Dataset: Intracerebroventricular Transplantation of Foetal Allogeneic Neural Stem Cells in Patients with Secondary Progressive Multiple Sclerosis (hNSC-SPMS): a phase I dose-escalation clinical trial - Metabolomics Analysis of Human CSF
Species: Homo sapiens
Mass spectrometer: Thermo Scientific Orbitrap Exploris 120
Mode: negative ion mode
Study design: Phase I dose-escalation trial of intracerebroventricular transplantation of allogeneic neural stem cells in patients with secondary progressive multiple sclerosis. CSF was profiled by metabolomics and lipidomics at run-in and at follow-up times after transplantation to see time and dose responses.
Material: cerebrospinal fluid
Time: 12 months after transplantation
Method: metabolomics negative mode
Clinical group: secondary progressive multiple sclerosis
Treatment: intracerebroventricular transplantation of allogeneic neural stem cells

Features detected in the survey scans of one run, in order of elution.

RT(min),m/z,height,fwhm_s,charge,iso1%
3.18,808.1139,9.0e4,1,-,-
3.18,521.3334,8.3e4,2,-,-
3.18,803.1601,8.3e4,4,-,-
3.18,809.1137,7.5e4,2,-,-
3.18,121.9440,7.3e4,13,-,-
3.18,597.0991,1.2e5,2,-,-
3.18,755.6410,1.2e5,2,1,51
3.18,339.2071,1.0e5,2,-,-
3.18,171.8320,6.9e4,4,-,-
3.19,171.8319,8.5e4,4,-,-
3.20,631.0785,6.7e5,2,1,44
3.20,93.0206,1.4e5,4,-,-
3.20,813.1400,1.4e5,3,-,-
3.20,581.0496,7.5e4,4,-,-
3.20,301.0233,6.7e4,4,-,-
3.20,655.1231,4.6e5,1,1,51
3.20,857.0931,3.7e5,2,1,80
3.20,685.1156,2.3e5,2,1,57
3.20,884.1125,9.3e4,1,1,84
3.20,132.9002,9.0e4,13,-,-
3.21,535.4026,7.9e4,5,-,-
3.22,126.9647,8.7e5,22,-,-
3.23,639.5571,2.0e5,2,1,46
3.23,467.2866,1.6e5,6,-,-
3.23,569.3288,1.2e5,2,-,-
3.23,653.4592,1.2e5,5,1,68
3.23,457.2263,1.3e6,1,1,31
3.23,613.5413,4.4e5,2,1,35
3.23,443.2422,2.9e5,3,1,26
3.23,680.5495,1.1e5,2,-,-
3.23,172.9579,9.3e4,3,-,-
3.23,701.1643,7.5e4,2,-,-
3.23,400.3069,8.6e5,2,1,19
3.23,377.0038,7.1e5,2,1,26
3.23,587.3393,5.6e5,3,1,42
3.23,677.5497,4.2e5,2,1,56
3.23,509.0644,3.2e5,2,1,32
3.23,567.0882,1.6e5,2,-,-
3.23,304.9643,1.5e5,2,-,-
3.23,539.0935,1.4e5,2,-,-
3.23,641.5728,1.1e5,2,-,-
3.23,755.5268,7.5e4,2,-,-
3.23,571.3256,6.8e4,1,-,-
3.24,731.0667,8.8e5,2,1,63
3.24,525.0757,7.5e5,2,1,28
3.24,729.0690,4.8e5,2,1,65
3.24,657.1381,2.7e5,2,1,50
3.24,731.1206,2.1e5,2,1,52
3.24,822.1171,1.5e5,3,-,-
3.24,717.1054,1.4e5,2,1,62
3.24,731.4359,1.1e5,2,-,-
3.24,568.0893,1.0e5,2,-,-
3.24,705.0971,9.6e4,1,-,-
3.24,477.2891,9.6e4,2,-,-
3.24,113.9890,7.1e4,11,-,-
3.24,789.0354,4.0e5,2,1,59
3.24,603.0861,1.1e5,3,-,-
3.24,597.0815,8.1e4,2,-,-
3.25,132.8679,1.1e6,1,-,-
3.25,669.2987,8.7e4,3,-,-
3.26,655.1412,5.1e5,4,1,41
3.26,366.2685,2.3e5,2,-,-
3.26,176.8841,7.1e4,2,-,-
3.26,598.1162,5.5e5,4,-,-
3.26,120.0316,3.1e5,41,-,-
3.26,688.1677,2.3e5,4,-,-
3.26,366.2498,7.8e4,2,-,-
3.27,857.0934,6.1e5,2,1,57
3.27,726.1425,1.9e5,3,-,-
3.27,823.1147,1.5e5,3,-,-
3.27,884.1124,8.4e4,1,-,-
3.27,168.9893,7.0e4,2,-,-
3.27,821.1161,2.7e5,2,-,-
3.27,136.8632,4.5e5,15,-,-
3.28,74.9906,5.2e5,1,-,-
3.28,801.1079,2.4e5,2,1,54
3.28,160.9375,1.2e5,1,-,-
3.28,654.1437,8.2e5,4,-,-
3.28,687.1675,6.0e5,4,-,-
3.28,956.1514,5.9e5,2,1,61
3.28,639.1279,2.1e5,5,-,-
3.29,275.0544,1.2e6,2,-,-
3.29,387.0973,8.8e5,2,-,-
3.29,669.1208,8.3e5,2,1,48
3.29,795.1475,7.4e5,2,1,80
3.29,669.1752,7.3e5,2,-,-
3.29,803.1058,7.2e5,4,1,80
3.29,277.0513,6.1e5,2,-,-
3.29,579.0702,4.7e5,1,1,38
3.29,419.1513,3.1e5,3,-,-
3.29,593.3732,3.1e5,2,-,-
3.29,473.3853,3.0e5,2,-,-
3.29,701.5940,2.9e5,2,1,62
3.29,735.1442,2.9e5,2,1,49
3.29,301.0410,2.3e5,2,-,-
3.29,316.0573,2.2e5,2,-,-
3.29,671.1732,2.1e5,2,-,-
3.29,243.0534,1.7e5,2,-,-
3.29,201.9061,1.4e5,5,-,-
3.29,465.3073,1.3e5,2,-,-
3.29,261.9846,1.1e5,1,-,-
3.29,179.0349,9.8e4,4,-,-
3.29,633.0751,1.1e6,4,1,42
3.29,299.0987,6.2e5,2,-,-
3.29,150.0092,6.1e5,2,-,-
3.29,80.9168,6.0e5,11,-,-
3.29,93.0013,5.7e5,2,-,-
3.29,299.0264,4.9e5,2,-,-
3.29,92.9280,4.0e5,2,-,-
3.29,116.9725,3.4e5,2,-,-
3.29,652.1593,3.1e5,2,1,58
3.29,533.3521,2.9e5,2,-,-
3.29,641.1071,2.5e5,2,-,-
3.29,127.0012,2.5e5,1,-,-
3.29,173.0252,2.4e5,1,-,-
3.29,167.8367,2.4e5,2,-,-
3.29,94.9251,2.3e5,3,-,-
3.29,698.1653,2.2e5,2,-,-
3.29,247.0439,2.1e5,1,-,-
3.29,146.9660,2.0e5,2,-,-
3.29,326.1877,2.0e5,2,-,-
3.29,611.3838,1.9e5,2,-,-
3.29,421.1483,1.8e5,2,-,-
3.29,321.0625,1.7e5,2,-,-
3.29,699.1859,1.4e5,1,-,-
3.30,119.9470,6.6e5,1,-,-
3.30,365.1642,2.8e5,2,-,-
3.30,317.0549,2.5e5,2,-,-
3.30,226.0617,1.6e5,2,-,-
3.30,276.0538,1.4e5,2,-,-
3.30,670.1758,3.9e5,2,-,-
3.30,159.9393,3.5e5,19,-,-
3.30,351.2517,3.4e5,2,-,-
3.30,467.2866,3.0e5,2,-,-
3.30,158.8710,1.7e5,3,-,-
3.30,667.1413,1.3e5,3,-,-
3.30,799.1441,1.2e5,3,-,-
3.30,594.3763,1.0e5,2,-,-
3.31,134.8647,8.2e5,7,-,-
3.31,93.0189,8.1e5,1,-,-
3.31,447.0645,6.1e5,3,-,-
3.31,652.1233,4.9e5,2,-,-
3.31,433.0663,3.5e5,3,-,-
3.31,599.5440,2.7e5,2,-,-
3.31,66.0098,2.1e5,4,-,-
3.31,449.0609,1.9e5,2,-,-
3.31,822.1667,1.5e5,3,-,-
3.31,277.1844,9.9e4,4,-,-
3.31,581.1401,7.1e5,1,1,39
3.31,632.0790,6.3e5,4,-,-
3.31,721.0923,5.8e5,1,-,-
3.31,136.8631,4.8e5,2,-,-
3.31,685.1155,4.7e5,2,1,60
3.31,269.2486,4.6e5,3,-,-
3.31,500.0905,2.5e5,2,-,-
3.31,536.3808,2.2e5,5,-,-
3.31,161.9136,1.5e5,5,-,-
3.32,449.0781,9.8e5,2,1,26
3.32,301.0058,7.0e5,1,-,-
3.32,463.0955,4.8e5,1,-,-
3.32,519.1036,4.5e5,1,1,32
3.32,523.0624,4.3e5,2,1,35
3.32,951.1254,2.3e5,1,1,90
3.32,491.0904,2.1e5,1,-,-
3.32,343.1711,1.1e5,1,-,-
3.32,160.9374,7.2e4,7,-,-
3.32,216.8538,3.5e5,6,-,-
3.32,527.0881,3.0e5,1,-,-
3.33,595.1018,8.6e5,2,1,61
3.33,367.2619,4.1e5,2,-,-
3.33,658.0975,3.2e5,4,-,-
3.33,174.8871,2.0e5,2,-,-
3.33,636.0733,1.0e5,2,-,-
3.33,824.1453,5.3e5,2,1,67
3.33,172.9579,1.2e5,1,-,-
3.33,594.3755,9.7e4,3,-,-
3.33,571.3257,9.3e4,2,-,-
3.34,627.5570,2.5e5,2,1,45
3.34,588.3415,2.1e5,4,-,-
3.34,653.4588,1.6e5,4,-,-
3.34,655.4565,7.8e4,1,-,-
3.34,159.9425,6.9e4,2,-,-
3.34,567.0886,7.3e4,2,-,-
3.35,420.2963,7.7e4,3,-,-
3.35,455.2317,1.8e5,2,-,-
3.35,617.4820,1.7e5,2,-,-
3.35,93.0207,1.5e5,6,-,-
3.35,731.0665,1.2e5,3,-,-
3.35,680.5495,1.2e5,2,-,-
3.35,507.3691,9.7e4,3,-,-
3.35,639.5573,8.0e4,2,-,-
3.35,654.4617,7.6e4,3,-,-
3.35,785.6701,7.0e4,2,-,-
3.36,283.2643,1.4e6,2,1,24
3.36,400.3069,1.4e6,2,1,31
3.36,815.1787,4.3e5,4,1,81
3.36,473.3853,4.3e5,2,1,24
3.36,613.5414,4.1e5,3,1,48
3.36,683.5830,3.0e5,2,1,48
3.36,533.3519,2.9e5,2,1,34
